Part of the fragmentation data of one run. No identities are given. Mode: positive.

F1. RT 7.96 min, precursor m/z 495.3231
m/z 83.0856: 2,
m/z 87.0444: 3,
m/z 89.0591: 19,
m/z 90.0612: 2,
m/z 133.0868: 17,
m/z 155.1028: 2,
m/z 177.1126: 12,
m/z 221.1387: 6,
m/z 265.1634: 2,
m/z 267.2662: 2,
m/z 268.2773: 2,
m/z 311.2945: 68,
m/z 312.2973: 24,
m/z 313.2996: 4,
m/z 495.3226: 100

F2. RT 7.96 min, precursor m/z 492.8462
m/z 83.0854: 2,
m/z 89.0598: 12,
m/z 99.1146: 2,
m/z 109.0902: 2,
m/z 111.1177: 3,
m/z 133.0830: 13,
m/z 155.0976: 3,
m/z 177.1136: 11,
m/z 199.1327: 3,
m/z 215.1396: 3,
m/z 227.2007: 3,
m/z 254.1407: 6,
m/z 267.2668: 5,
m/z 283.2523: 2,
m/z 308.1927: 2,
m/z 311.2941: 100,
m/z 312.2194: 3,
m/z 312.2985: 19,
m/z 355.3355: 4,
m/z 370.9468: 2,
m/z 402.9159: 2,
m/z 484.8301: 3

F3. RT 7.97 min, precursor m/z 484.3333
m/z 81.0712: 3,
m/z 83.0834: 4,
m/z 89.0617: 9,
m/z 93.0696: 2,
m/z 95.0840: 3,
m/z 109.1000: 3,
m/z 133.0840: 6,
m/z 144.0773: 4,
m/z 166.0905: 4,
m/z 173.1573: 2,
m/z 177.1107: 8,
m/z 188.1123: 2,
m/z 210.1176: 3,
m/z 249.2591: 3,
m/z 267.2663: 6,
m/z 311.2936: 100,
m/z 312.2947: 29,
m/z 321.2371: 3,
m/z 351.2007: 2,
m/z 463.2481: 2,
m/z 481.2559: 3,
m/z 482.2581: 3

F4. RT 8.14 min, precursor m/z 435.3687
m/z 98.1067: 4,
m/z 98.9847: 100,
m/z 114.9465: 4,
m/z 116.9921: 14,
m/z 156.8907: 6,
m/z 169.1919: 7,
m/z 194.9906: 5,
m/z 213.0025: 3,
m/z 229.0066: 8,
m/z 267.1766: 7,
m/z 267.2628: 6,
m/z 283.2610: 8,
m/z 284.2855: 7,
m/z 288.0556: 4,
m/z 348.2552: 4,
m/z 433.2352: 5,
m/z 433.3032: 5

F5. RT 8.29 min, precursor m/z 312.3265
m/z 88.0805: 4,
m/z 111.1152: 4,
m/z 142.0851: 3,
m/z 264.2682: 3,
m/z 270.2802: 7,
m/z 270.3173: 3,
m/z 275.2896: 3,
m/z 310.2652: 3,
m/z 310.3021: 3,
m/z 312.3230: 100

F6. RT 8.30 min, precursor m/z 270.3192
m/z 85.0991: 10,
m/z 123.1190: 6,
m/z 252.2785: 8,
m/z 270.3166: 100

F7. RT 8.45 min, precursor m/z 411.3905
m/z 94.0788: 6,
m/z 95.0865: 7,
m/z 109.1000: 100,
m/z 110.1037: 13,
m/z 127.1104: 24,
m/z 165.0411: 9,
m/z 167.0518: 5,
m/z 168.0975: 5,
m/z 186.2249: 6,
m/z 225.1143: 4,
m/z 293.2763: 8,
m/z 295.2970: 5,
m/z 351.3609: 4,
m/z 381.3262: 8,
m/z 393.3745: 4,
m/z 395.3803: 7

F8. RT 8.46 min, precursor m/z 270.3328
m/z 85.1013: 100,
m/z 125.8914: 58,
m/z 151.1417: 53,
m/z 213.1412: 69

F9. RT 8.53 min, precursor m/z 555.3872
m/z 81.0326: 5,
m/z 87.0462: 8,
m/z 117.0916: 5,
m/z 157.0997: 4,
m/z 191.8061: 4,
m/z 217.1837: 4,
m/z 227.1997: 10,
m/z 233.1804: 7,
m/z 253.2808: 4,
m/z 283.1712: 6,
m/z 297.2787: 4,
m/z 312.2965: 4,
m/z 349.2637: 4,
m/z 369.7914: 4,
m/z 373.8384: 5,
m/z 480.3616: 4,
m/z 535.4592: 8,
m/z 536.4610: 8,
m/z 552.4865: 5,
m/z 553.3950: 6,
m/z 553.4820: 4,
m/z 555.3860: 100

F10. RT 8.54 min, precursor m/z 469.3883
m/z 82.9431: 2,
m/z 135.1186: 3,
m/z 152.1185: 3,
m/z 155.0091: 2,
m/z 315.2078: 3,
m/z 380.0187: 4,
m/z 386.0729: 2,
m/z 409.3722: 2,
m/z 416.2969: 3,
m/z 421.3505: 3,
m/z 431.2783: 2,
m/z 443.3810: 4,
m/z 466.3646: 2,
m/z 466.5374: 10,
m/z 467.3022: 5,
m/z 467.3381: 19,
m/z 467.3778: 5,
m/z 467.5438: 10,
m/z 469.3849: 100

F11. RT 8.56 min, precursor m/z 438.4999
m/z 87.0418: 6,
m/z 98.9839: 100,
m/z 107.0864: 7,
m/z 116.9896: 4,
m/z 155.0082: 8,
m/z 228.2068: 4,
m/z 230.9986: 4,
m/z 248.0951: 6,
m/z 267.1751: 4,
m/z 268.1748: 11,
m/z 349.2233: 8,
m/z 379.2069: 5,
m/z 401.0001: 6,
m/z 402.1021: 5,
m/z 420.1415: 5,
m/z 438.5063: 78

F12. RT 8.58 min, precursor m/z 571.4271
m/z 85.0988: 7,
m/z 115.1099: 20,
m/z 117.0906: 15,
m/z 133.0849: 7,
m/z 135.1124: 7,
m/z 173.1526: 12,
m/z 176.1360: 10,
m/z 185.1351: 9,
m/z 185.1509: 6,
m/z 186.1338: 6,
m/z 214.1565: 11,
m/z 227.1993: 12,
m/z 231.1996: 13,
m/z 235.1857: 12,
m/z 243.1798: 10,
m/z 284.2928: 9,
m/z 315.3893: 7,
m/z 468.2867: 7,
m/z 568.1891: 7,
m/z 568.4222: 11,
m/z 568.5666: 14,
m/z 569.4052: 100

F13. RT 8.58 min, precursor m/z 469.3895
m/z 208.0616: 4,
m/z 239.0368: 4,
m/z 239.1591: 6,
m/z 242.2081: 3,
m/z 245.2254: 5,
m/z 267.1259: 4,
m/z 396.9569: 4,
m/z 406.1087: 3,
m/z 413.2846: 5,
m/z 413.3789: 3,
m/z 422.3126: 4,
m/z 426.0407: 3,
m/z 449.4169: 5,
m/z 466.3893: 6,
m/z 466.4931: 6,
m/z 466.5291: 18,
m/z 467.2683: 5,
m/z 467.3260: 10,
m/z 467.4955: 5,
m/z 467.5456: 5,
m/z 469.3877: 100

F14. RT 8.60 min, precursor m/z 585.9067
m/z 87.0433: 8,
m/z 95.0856: 5,
m/z 116.0684: 4,
m/z 130.0818: 6,
m/z 131.0898: 6,
m/z 135.0985: 6,
m/z 154.1151: 6,
m/z 166.1265: 4,
m/z 177.1076: 7,
m/z 227.2013: 100,
m/z 228.2112: 6,
m/z 263.1688: 5,
m/z 311.2848: 5,
m/z 464.8537: 7,
m/z 488.8059: 5,
m/z 558.0164: 6,
m/z 582.3785: 6,
m/z 582.4322: 4,
m/z 582.9023: 14,
m/z 583.4139: 13,
m/z 583.4661: 6,
m/z 585.9070: 34

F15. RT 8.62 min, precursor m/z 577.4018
m/z 81.0655: 8,
m/z 85.1041: 16,
m/z 115.1101: 7,
m/z 117.0593: 7,
m/z 123.0747: 9,
m/z 125.0930: 8,
m/z 146.1123: 8,
m/z 161.0924: 8,
m/z 165.1635: 7,
m/z 192.7959: 8,
m/z 197.1424: 11,
m/z 200.1793: 9,
m/z 223.1306: 8,
m/z 227.1507: 8,
m/z 227.2015: 100,
m/z 228.2006: 9,
m/z 232.1323: 9,
m/z 233.1726: 12,
m/z 255.2330: 11,
m/z 311.2943: 8,
m/z 323.2195: 9,
m/z 334.1059: 9

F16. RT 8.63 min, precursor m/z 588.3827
m/z 86.0597: 8,
m/z 87.0419: 7,
m/z 108.0889: 5,
m/z 109.1050: 4,
m/z 115.1132: 9,
m/z 116.0784: 6,
m/z 117.0909: 6,
m/z 133.0848: 7,
m/z 183.1720: 6,
m/z 199.1327: 5,
m/z 227.2010: 96,
m/z 228.2019: 14,
m/z 248.1512: 4,
m/z 368.2530: 4,
m/z 487.3191: 5,
m/z 585.4313: 27,
m/z 585.5859: 4,
m/z 585.9039: 10,
m/z 586.0479: 5,
m/z 586.4053: 10,
m/z 586.4592: 7,
m/z 588.3877: 100

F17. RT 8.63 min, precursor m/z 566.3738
m/z 83.0851: 5,
m/z 89.0586: 5,
m/z 117.0897: 5,
m/z 133.0881: 12,
m/z 151.0665: 5,
m/z 175.1288: 5,
m/z 177.1235: 5,
m/z 183.1707: 5,
m/z 185.1304: 5,
m/z 201.1639: 5,
m/z 221.1372: 5,
m/z 227.2001: 100,
m/z 228.2044: 12,
m/z 230.1639: 5,
m/z 233.1746: 6,
m/z 282.2738: 25,
m/z 310.3110: 11,
m/z 311.2973: 10,
m/z 367.7506: 5,
m/z 563.3737: 9,
m/z 564.4009: 13,
m/z 566.3738: 74

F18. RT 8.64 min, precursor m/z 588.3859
m/z 95.0852: 4,
m/z 101.0967: 3,
m/z 117.0907: 8,
m/z 157.1357: 3,
m/z 171.1171: 3,
m/z 173.1549: 9,
m/z 175.1358: 4,
m/z 199.1678: 4,
m/z 203.1800: 3,
m/z 208.1153: 3,
m/z 219.1216: 4,
m/z 227.2007: 82,
m/z 228.2043: 11,
m/z 233.1723: 7,
m/z 235.1750: 4,
m/z 248.1560: 3,
m/z 311.2979: 3,
m/z 323.2219: 4,
m/z 585.4401: 4,
m/z 585.9047: 20,
m/z 586.4082: 25,
m/z 588.3860: 100

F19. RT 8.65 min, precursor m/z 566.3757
m/z 89.0599: 5,
m/z 102.0786: 7,
m/z 131.0782: 8,
m/z 154.0759: 5,
m/z 157.1268: 7,
m/z 175.0983: 5,
m/z 177.1116: 9,
m/z 193.1137: 5,
m/z 227.1996: 100,
m/z 282.2811: 14,
m/z 299.3112: 6,
m/z 310.3123: 24,
m/z 311.2961: 7,
m/z 327.3282: 5,
m/z 357.3407: 6,
m/z 398.2533: 5,
m/z 450.3085: 5,
m/z 544.3733: 5,
m/z 563.3313: 5,
m/z 563.3519: 6,
m/z 564.3909: 8,
m/z 566.3799: 47

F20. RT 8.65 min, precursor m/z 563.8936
m/z 157.1215: 5,
m/z 170.9351: 6,
m/z 183.1749: 10,
m/z 199.1675: 5,
m/z 227.2009: 100,
m/z 248.2121: 4,
m/z 256.2360: 5,
m/z 265.2568: 5,
m/z 279.2818: 6,
m/z 282.2808: 16,
m/z 283.2753: 6,
m/z 310.3126: 15,
m/z 393.3391: 5,
m/z 515.3235: 5,
m/z 516.3103: 5,
m/z 555.4186: 5,
m/z 560.3808: 8,
m/z 560.5238: 5,
m/z 561.3240: 20,
m/z 562.3270: 9,
m/z 562.3524: 8,
m/z 563.8964: 8

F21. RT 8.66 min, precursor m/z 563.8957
m/z 83.0486: 11,
m/z 101.0615: 11,
m/z 104.0751: 12,
m/z 131.0948: 14,
m/z 183.1788: 37,
m/z 211.1968: 11,
m/z 227.2012: 100,
m/z 228.2064: 18,
m/z 255.2327: 21,
m/z 262.1246: 12,
m/z 281.2954: 18,
m/z 282.2784: 22,
m/z 291.2151: 11,
m/z 301.1913: 12,
m/z 310.3150: 51,
m/z 311.3174: 31,
m/z 321.1681: 15,
m/z 431.1276: 11,
m/z 485.2979: 11,
m/z 522.6418: 11,
m/z 561.3295: 56,
m/z 563.8920: 30

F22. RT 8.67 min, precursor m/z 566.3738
m/z 87.0433: 4,
m/z 118.0924: 3,
m/z 175.1314: 7,
m/z 183.1738: 5,
m/z 227.1990: 69,
m/z 228.2069: 5,
m/z 255.2314: 4,
m/z 281.2964: 5,
m/z 282.2784: 22,
m/z 293.3091: 3,
m/z 299.3109: 3,
m/z 310.3085: 15,
m/z 312.3081: 6,
m/z 323.1892: 4,
m/z 328.3420: 3,
m/z 506.2649: 4,
m/z 563.3646: 6,
m/z 563.4244: 3,
m/z 563.4933: 5,
m/z 563.8954: 9,
m/z 564.4006: 17,
m/z 566.3726: 100

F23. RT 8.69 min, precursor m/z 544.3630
m/z 83.0919: 10,
m/z 85.0998: 13,
m/z 89.0624: 17,
m/z 116.0804: 8,
m/z 118.0970: 8,
m/z 133.0870: 19,
m/z 159.1156: 7,
m/z 170.2044: 8,
m/z 175.1296: 10,
m/z 219.1209: 7,
m/z 227.1975: 90,
m/z 228.2028: 16,
m/z 255.2167: 8,
m/z 291.2231: 11,
m/z 323.2111: 6,
m/z 351.2321: 8,
m/z 485.4203: 7,
m/z 504.3174: 7,
m/z 541.3396: 9,
m/z 541.5254: 7,
m/z 542.3575: 8,
m/z 544.3604: 100

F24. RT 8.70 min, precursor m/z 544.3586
m/z 83.0855: 6,
m/z 85.1031: 7,
m/z 113.0679: 5,
m/z 117.0835: 6,
m/z 141.1559: 6,
m/z 153.1282: 5,
m/z 167.0448: 6,
m/z 183.1827: 7,
m/z 185.1161: 7,
m/z 186.1223: 5,
m/z 199.1697: 7,
m/z 205.0301: 6,
m/z 219.1411: 5,
m/z 227.2019: 94,
m/z 228.2007: 14,
m/z 233.1819: 11,
m/z 256.2130: 7,
m/z 314.2016: 5,
m/z 339.2031: 6,
m/z 541.5397: 12,
m/z 542.3885: 8,
m/z 544.3589: 100

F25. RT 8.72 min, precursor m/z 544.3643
m/z 103.0692: 5,
m/z 121.0664: 6,
m/z 178.1098: 6,
m/z 186.1238: 11,
m/z 189.0523: 7,
m/z 218.7822: 7,
m/z 227.1999: 47,
m/z 228.1993: 7,
m/z 233.1757: 6,
m/z 283.2109: 6,
m/z 302.2000: 8,
m/z 306.9995: 8,
m/z 322.2153: 6,
m/z 327.2081: 6,
m/z 360.3000: 6,
m/z 468.3098: 5,
m/z 470.3663: 5,
m/z 493.9959: 6,
m/z 541.3483: 7,
m/z 542.3846: 8,
m/z 542.5585: 7,
m/z 544.3598: 100

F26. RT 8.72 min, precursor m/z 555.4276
m/z 85.1021: 5,
m/z 87.0481: 7,
m/z 100.0837: 3,
m/z 117.0855: 5,
m/z 131.0682: 5,
m/z 156.1029: 5,
m/z 157.1221: 4,
m/z 185.0928: 4,
m/z 190.9059: 5,
m/z 211.1490: 4,
m/z 227.1996: 18,
m/z 282.2783: 4,
m/z 298.2816: 5,
m/z 311.2868: 4,
m/z 357.1527: 4,
m/z 402.7609: 6,
m/z 463.2411: 4,
m/z 551.6987: 5,
m/z 553.2973: 4,
m/z 553.3483: 7,
m/z 553.8494: 5,
m/z 555.4219: 100

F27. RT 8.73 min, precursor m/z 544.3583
m/z 81.0296: 18,
m/z 87.0451: 7,
m/z 89.0588: 7,
m/z 99.0788: 8,
m/z 115.1138: 10,
m/z 117.0930: 15,
m/z 165.0960: 8,
m/z 171.1326: 8,
m/z 192.0667: 7,
m/z 199.1690: 9,
m/z 227.1968: 52,
m/z 228.1989: 8,
m/z 283.2652: 8,
m/z 311.2941: 9,
m/z 359.2710: 9,
m/z 470.8289: 7,
m/z 475.2930: 7,
m/z 518.5156: 7,
m/z 541.3932: 15,
m/z 542.3671: 10,
m/z 542.4581: 7,
m/z 544.3605: 100

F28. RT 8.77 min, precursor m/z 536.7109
m/z 81.0321: 17,
m/z 108.0864: 11,
m/z 117.0933: 13,
m/z 157.1048: 13,
m/z 164.0844: 9,
m/z 175.1351: 33,
m/z 201.8123: 8,
m/z 204.1548: 10,
m/z 227.2007: 11,
m/z 233.1801: 11,
m/z 265.1956: 11,
m/z 273.1722: 9,
m/z 281.2945: 9,
m/z 282.2784: 100,
m/z 283.2775: 9,
m/z 285.3360: 13,
m/z 291.2123: 8,
m/z 299.3094: 35,
m/z 311.3019: 12,
m/z 339.3273: 10,
m/z 357.0768: 7,
m/z 520.2898: 11

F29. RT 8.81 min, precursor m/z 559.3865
m/z 81.0271: 10,
m/z 87.0431: 11,
m/z 97.0990: 11,
m/z 117.0891: 13,
m/z 135.0993: 9,
m/z 156.1129: 11,
m/z 186.1234: 10,
m/z 190.9025: 12,
m/z 197.1574: 11,
m/z 215.1434: 11,
m/z 256.2430: 14,
m/z 291.2184: 9,
m/z 361.3841: 13,
m/z 385.2378: 11,
m/z 389.2578: 15,
m/z 418.7959: 9,
m/z 487.3229: 10,
m/z 515.3267: 15,
m/z 556.4075: 12,
m/z 556.5283: 18,
m/z 557.3701: 10,
m/z 559.3809: 100

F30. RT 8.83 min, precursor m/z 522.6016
m/z 87.0560: 6,
m/z 95.0850: 8,
m/z 151.9920: 7,
m/z 167.0486: 7,
m/z 171.1409: 9,
m/z 225.0512: 6,
m/z 277.8043: 8,
m/z 283.0413: 8,
m/z 283.2655: 5,
m/z 286.9943: 6,
m/z 358.1728: 11,
m/z 403.2355: 9,
m/z 522.5980: 100

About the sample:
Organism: Homo sapiens
Mass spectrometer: maXis impact HD
Preparation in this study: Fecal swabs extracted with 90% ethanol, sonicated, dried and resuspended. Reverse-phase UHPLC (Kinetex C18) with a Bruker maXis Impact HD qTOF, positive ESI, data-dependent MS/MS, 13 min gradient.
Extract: 90% ethanol-water
Material: stool (fecal swab)
Method: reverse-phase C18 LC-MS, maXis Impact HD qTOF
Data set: American Gut Phase 1 - Metabolomics
Keywords: human, stool, fecal, metabolome
